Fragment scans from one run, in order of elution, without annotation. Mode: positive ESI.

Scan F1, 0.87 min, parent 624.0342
245.9399 2
274.9258 2
289.9448 3
329.9521 2
331.9541 3
351.9591 3
393.9698 4
413.9729 3
415.9669 3
455.9851 5
457.9805 3
475.9904 5
477.9896 7
540.0049 16
541.0095 4
558.0125 11
622.0289 100
624.0308 4

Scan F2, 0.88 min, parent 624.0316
204.9694 2
289.9454 2
290.9222 3
329.9557 2
353.9477 2
393.9708 4
413.9727 4
415.9741 3
416.9567 2
455.9827 3
457.9792 2
475.9942 5
477.9885 9
540.0057 19
541.0032 2
558.0160 6
622.0287 100
624.0299 3

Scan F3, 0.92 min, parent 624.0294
269.9347 1
331.9527 2
333.9512 2
351.9599 2
353.9486 2
393.9687 3
413.9785 3
415.9678 2
455.9876 4
457.9868 1
475.9912 5
477.9886 5
540.0043 13
541.0125 3
558.0172 5
559.0195 2
622.0286 100
624.0336 2

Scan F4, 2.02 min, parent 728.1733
163.0373 41
215.0539 5
377.0820 100
378.0877 12
585.1133 5

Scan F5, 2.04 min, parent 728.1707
145.0278 4
163.0379 66
164.0418 7
179.0261 2
185.0177 6
197.0389 4
215.0502 7
355.1062 3
359.0718 4
374.0734 4
377.0820 100
378.0854 10
393.0556 3
411.0609 5
429.0681 6
585.1090 4
586.1282 2

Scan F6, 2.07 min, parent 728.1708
145.0289 3
163.0383 41
164.0417 4
181.0457 2
185.0152 3
197.0432 3
215.0516 4
355.1006 3
359.0688 5
374.0790 4
377.0833 100
378.0859 13
387.0567 3
393.0506 2
411.0581 4
429.0631 2
567.0999 2
586.1194 3

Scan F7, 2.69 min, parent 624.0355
204.9707 2
289.9427 4
311.9485 2
331.9492 5
353.9571 1
393.9698 6
395.9576 2
413.9733 4
415.9722 3
455.9883 4
475.9893 5
477.9887 7
540.0026 15
558.0128 6
559.0170 2
602.0315 1
622.0284 100
624.0406 4

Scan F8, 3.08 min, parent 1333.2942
231.0508 1
287.0537 100
288.0555 16
289.0590 2
535.1055 5
536.1099 3
581.1486 2
667.1500 16
668.1517 5
669.1549 2

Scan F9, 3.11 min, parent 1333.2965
133.0495 2
287.0541 100
288.0565 20
289.0585 2
535.1052 6
536.1110 2
667.1514 15
668.1537 6
669.1544 3

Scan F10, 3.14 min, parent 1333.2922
287.0531 100
288.0562 26
449.1045 3
535.1035 9
536.1131 2
667.1506 15
668.1520 6

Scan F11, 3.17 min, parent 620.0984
274.9288 13
287.0538 59
287.9482 11
289.9409 19
291.9351 12
311.9474 11
352.9440 12
353.9510 12
393.9663 21
413.9726 14
415.9713 19
455.9871 19
457.9845 15
475.9901 20
477.9872 55
540.0040 100
541.0115 15
558.0109 34

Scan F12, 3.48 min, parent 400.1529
147.0432 100
148.0436 12
183.9999 11
218.1174 36
219.0633 13
400.1513 27

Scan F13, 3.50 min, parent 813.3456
403.1611 100
404.1651 26
405.1648 4
415.1598 3
433.1703 88
434.1734 24
435.1732 6

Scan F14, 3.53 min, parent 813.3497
403.1616 100
404.1660 28
405.1591 5
433.1704 84
434.1777 29

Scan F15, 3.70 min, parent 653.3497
203.0509 41
204.0546 11
271.0567 15
473.2823 61
474.2838 10
475.2964 9
489.2489 5
653.3483 100

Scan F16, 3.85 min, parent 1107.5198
261.0249 10
279.0354 5
363.0877 100
364.0858 13
365.0996 25
393.0803 6
405.0641 12
467.1075 11
489.2540 7
493.1472 6
562.2413 9
562.7482 7
765.4033 31
766.4048 16
767.4157 41
768.4220 21
769.4160 7
1107.5253 52

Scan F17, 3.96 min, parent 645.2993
145.0278 18
147.0439 23
177.0532 100
178.0578 9
204.1003 26
205.1074 8
234.1109 38
275.1737 11
292.2008 13
305.1848 14
322.2095 30
450.2382 23
451.2346 9
468.2471 57
469.2513 21
480.2469 17
498.2584 46
499.2629 16

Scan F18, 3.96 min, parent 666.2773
277.0026 5
287.0526 32
288.0522 8
490.2267 8
650.2403 5
666.2765 100

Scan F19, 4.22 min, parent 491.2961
203.0508 49
204.0540 4
311.2305 7
488.3009 3
491.2959 100

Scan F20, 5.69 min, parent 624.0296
289.9505 2
393.9711 8
394.9662 2
413.9773 5
415.9719 3
455.9843 4
457.9790 3
475.9971 5
477.9882 6
540.0054 18
541.0092 3
558.0137 5
559.0292 3
622.0281 100

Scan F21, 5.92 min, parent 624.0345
125.9900 2
287.9500 4
289.9380 3
331.9494 2
371.9689 2
393.9677 7
413.9833 2
415.9699 2
457.9843 2
475.9937 7
477.9886 7
540.0034 18
541.0042 4
558.0130 7
622.0271 100
624.0320 5

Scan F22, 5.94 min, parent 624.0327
289.9377 2
311.9506 2
331.9492 4
391.9807 2
393.9720 3
395.9720 2
413.9753 3
415.9688 2
416.9604 2
455.9893 4
457.9819 3
475.9896 4
477.9919 3
478.9816 2
540.0078 16
541.0062 3
558.0202 4
622.0288 100

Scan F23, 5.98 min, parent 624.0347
250.9133 2
269.9338 3
292.9256 3
311.9487 3
331.9464 3
351.9609 4
373.9583 2
393.9667 3
413.9801 4
415.9709 4
455.9874 5
475.9911 7
477.9867 6
540.0026 16
541.0078 3
558.0140 7
622.0295 100
624.0299 4

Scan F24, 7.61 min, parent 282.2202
116.1068 4
134.0968 19
210.1227 6
211.1314 7
282.2206 100

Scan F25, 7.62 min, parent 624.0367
331.9499 5
393.9678 4
413.9749 3
455.9820 5
475.9922 6
477.9886 6
540.0045 13
540.9951 4
558.0206 6
622.0281 100
624.0335 6

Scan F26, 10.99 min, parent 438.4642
158.1521 1
368.3862 14
369.3891 3
438.4648 100

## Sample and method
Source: Capsicum annuum
MS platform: maXis
Study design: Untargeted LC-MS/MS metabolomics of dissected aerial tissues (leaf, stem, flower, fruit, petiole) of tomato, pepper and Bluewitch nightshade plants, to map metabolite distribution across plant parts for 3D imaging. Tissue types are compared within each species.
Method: maXis QTOF, C18, positive mode
Material: flower
Dataset: 3D Nightshade MaXis
